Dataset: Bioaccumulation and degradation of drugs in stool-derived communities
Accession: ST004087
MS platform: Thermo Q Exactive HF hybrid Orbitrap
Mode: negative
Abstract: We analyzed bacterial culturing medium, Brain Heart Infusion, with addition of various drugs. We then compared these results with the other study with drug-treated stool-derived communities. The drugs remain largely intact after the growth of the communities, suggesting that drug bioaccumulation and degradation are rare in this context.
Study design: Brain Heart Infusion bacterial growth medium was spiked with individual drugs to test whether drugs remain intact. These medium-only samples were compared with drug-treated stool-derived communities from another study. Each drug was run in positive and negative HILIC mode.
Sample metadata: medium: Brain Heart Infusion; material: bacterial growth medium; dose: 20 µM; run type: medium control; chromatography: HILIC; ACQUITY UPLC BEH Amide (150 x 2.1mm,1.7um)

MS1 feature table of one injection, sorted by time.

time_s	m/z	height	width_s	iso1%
51	446.292	1.5e5	3	-
51	231.077	8.8e5	6	-
51	134.046	8.7e5	6	-
51	332.059	8.5e5	5	14
51	303.099	3.4e5	6	-
51	215.067	3.0e5	5	-
51	168.066	2.7e5	8	-
51	132.867	2.5e5	10	-
51	432.145	2.3e5	3	-
51	304.048	2.1e5	6	-
51	119.036	2.1e5	3	-
51	199.072	2.1e5	9	-
51	173.926	1.9e5	5	-
51	467.081	1.8e5	3	-
51	381.116	1.8e5	2	-
51	286.177	1.8e5	5	-
51	412.082	1.8e5	2	-
51	242.067	1.5e5	5	-
51	359.078	1.3e5	3	-
51	325.119	1.0e6	7	22
51	389.052	5.0e5	7	-
51	296.082	4.4e5	4	-
51	279.057	3.8e5	6	-
51	102.019	2.6e5	7	-
51	290.107	1.6e5	5	-
51	242.093	1.5e5	5	-
51	183.030	1.5e5	5	-
52	272.125	7.5e5	5	14
52	257.067	4.3e5	8	-
52	304.079	2.9e5	6	-
52	237.088	2.4e5	3	-
52	89.004	1.9e5	5	-
52	289.121	1.5e5	12	-
52	242.086	1.5e5	5	-
52	243.081	2.9e5	3	-
52	601.159	2.6e5	4	-
52	567.247	1.9e5	5	-
52	291.009	1.9e5	3	-
52	432.181	1.8e5	5	-
52	426.212	1.4e5	4	-
53	318.110	9.7e5	6	-
53	114.019	6.5e5	7	-
53	143.045	2.6e5	5	-
53	105.016	1.3e5	3	-
53	272.104	1.1e6	6	-
53	169.061	9.6e5	5	-
53	538.209	6.3e5	3	27
53	253.083	4.6e5	6	-
53	128.959	2.1e5	17	-
53	146.987	1.4e5	2	-
54	241.083	1.3e6	5	-
54	468.247	1.1e6	5	24
54	355.076	4.4e5	3	-
54	306.110	1.7e5	5	-
54	127.039	3.6e5	5	-
54	80.964	3.4e5	4	-
54	261.107	2.2e5	5	-
54	286.141	1.1e6	6	13
54	277.060	1.0e6	7	13
54	194.996	6.6e5	8	-
54	276.113	4.9e5	10	-
54	79.956	3.3e5	4	-
54	273.108	2.4e5	6	-
54	274.130	2.2e5	10	-
54	171.029	2.2e5	11	-
54	386.121	1.8e5	3	-
55	219.077	9.3e5	6	14
55	182.045	6.8e5	8	-
55	129.019	4.4e5	7	-
55	288.109	3.7e5	7	-
55	301.083	3.7e5	4	-
55	73.028	2.8e5	3	-
55	156.996	2.0e5	3	-
55	181.061	1.9e5	3	-
55	319.113	1.8e5	6	-
55	159.066	1.7e5	4	-
55	219.068	1.6e5	2	-
55	461.204	1.5e5	3	-
55	143.034	8.5e5	4	-
55	483.212	7.7e5	4	-
55	341.044	7.1e5	5	24
55	60.279	5.8e5	5	-
55	277.096	5.8e5	6	-
55	514.231	5.4e5	5	-
55	182.028	5.0e5	9	-
55	273.093	4.1e5	4	-
55	386.157	3.7e5	5	-
55	75.008	3.7e5	9	-
55	181.098	3.6e5	6	-
55	276.055	2.9e5	10	-
55	204.088	2.8e5	3	-
55	156.066	2.7e5	11	-
55	173.962	2.7e5	2	-
55	517.231	2.6e5	3	-
55	147.012	1.9e5	3	-
55	256.119	1.9e5	6	-
55	279.018	1.9e5	5	-
55	235.072	1.6e5	3	-
55	125.024	1.4e5	4	-
56	260.104	1.5e6	6	-
56	275.104	1.4e6	4	-
56	186.040	1.3e6	5	-
56	505.230	1.2e6	4	25
56	482.262	1.2e6	4	28
56	158.045	1.2e6	7	-
56	271.096	1.1e6	3	-
56	263.104	8.1e5	6	-
56	60.280	6.7e5	5	-
56	159.029	6.0e5	6	-
56	197.129	5.9e5	5	-
56	152.986	4.7e5	7	-
56	242.117	4.6e5	5	-
56	248.077	4.1e5	5	-
56	114.055	3.6e5	10	-
56	264.037	3.5e5	4	-
56	200.093	3.3e5	6	-
56	213.124	3.1e5	5	-
56	226.018	3.0e5	11	-
56	502.231	3.0e5	3	-
56	537.165	2.9e5	4	-
56	444.199	2.8e5	3	-
56	257.151	2.8e5	4	-
56	226.108	2.8e5	7	-
56	99.044	2.5e5	4	-
56	170.082	2.3e5	5	-
56	212.056	2.3e5	4	-
56	242.049	1.9e5	5	-
56	386.193	1.9e5	5	-
56	181.995	1.6e5	7	-
56	516.247	1.5e5	3	-
56	779.294	1.5e5	4	-
56	309.109	1.5e6	5	15
56	409.246	1.1e6	17	-
56	202.072	1.1e6	6	-
56	287.125	6.7e5	12	23
56	247.099	5.8e5	3	-
56	80.964	5.2e5	4	-
56	269.114	4.6e5	4	-
56	142.050	3.7e5	10	-
56	477.246	2.8e5	4	-
56	169.098	2.6e5	5	-
56	119.034	2.4e5	2	-
56	172.007	2.2e5	4	-
56	85.029	2.2e5	11	-
56	208.010	2.0e5	4	-
56	227.104	1.9e5	3	-
56	223.109	1.9e5	13	-
56	271.040	1.8e5	3	-
56	391.184	1.8e5	4	-
57	181.050	1.4e6	5	9
57	140.035	5.6e5	5	-
57	331.115	4.9e5	3	-
57	171.946	3.5e5	3	-
57	159.007	3.4e5	7	-
57	299.080	3.2e5	7	-
57	238.049	3.0e5	4	-
57	201.088	2.6e5	2	-
57	279.093	2.3e5	4	-
57	323.014	2.2e5	6	-
57	168.030	2.2e5	3	-
57	72.044	1.9e5	3	-
57	205.017	1.8e5	4	-
57	246.104	1.7e5	3	-
57	285.029	1.6e5	4	-
57	127.947	1.4e5	2	-
57	185.056	1.4e5	3	-
57	354.204	1.4e6	15	-
57	115.920	9.2e5	19	-
57	100.933	9.0e5	43	-
57	94.994	8.9e5	5	-
57	385.071	4.8e5	3	-
57	187.072	4.0e5	5	-
57	298.177	3.2e5	4	-
57	181.017	2.8e5	3	-
57	206.012	2.5e5	3	-
57	547.299	2.2e5	2	-
57	135.011	1.9e5	8	-
57	205.072	1.8e5	3	-
57	291.200	1.6e5	4	-
57	366.177	1.5e6	3	-
57	353.135	1.4e6	4	22
57	281.099	1.4e6	3	-
57	460.230	1.1e6	2	17
57	331.151	1.1e6	3	-
57	363.141	9.0e5	2	-
57	308.135	8.5e5	3	-
57	245.984	7.2e5	2	-
57	156.030	6.7e5	3	-
57	316.151	5.3e5	2	-
57	157.011	5.0e5	4	-
57	79.956	4.5e5	4	-
57	415.220	4.2e5	3	-
57	127.000	4.2e5	7	-
57	133.013	4.0e5	5	-
57	395.149	3.9e5	5	-
57	182.118	3.6e5	12	-
57	229.952	3.4e5	3	-
57	318.137	3.4e5	4	-
57	161.026	3.1e5	2	-
57	278.981	2.8e5	2	-
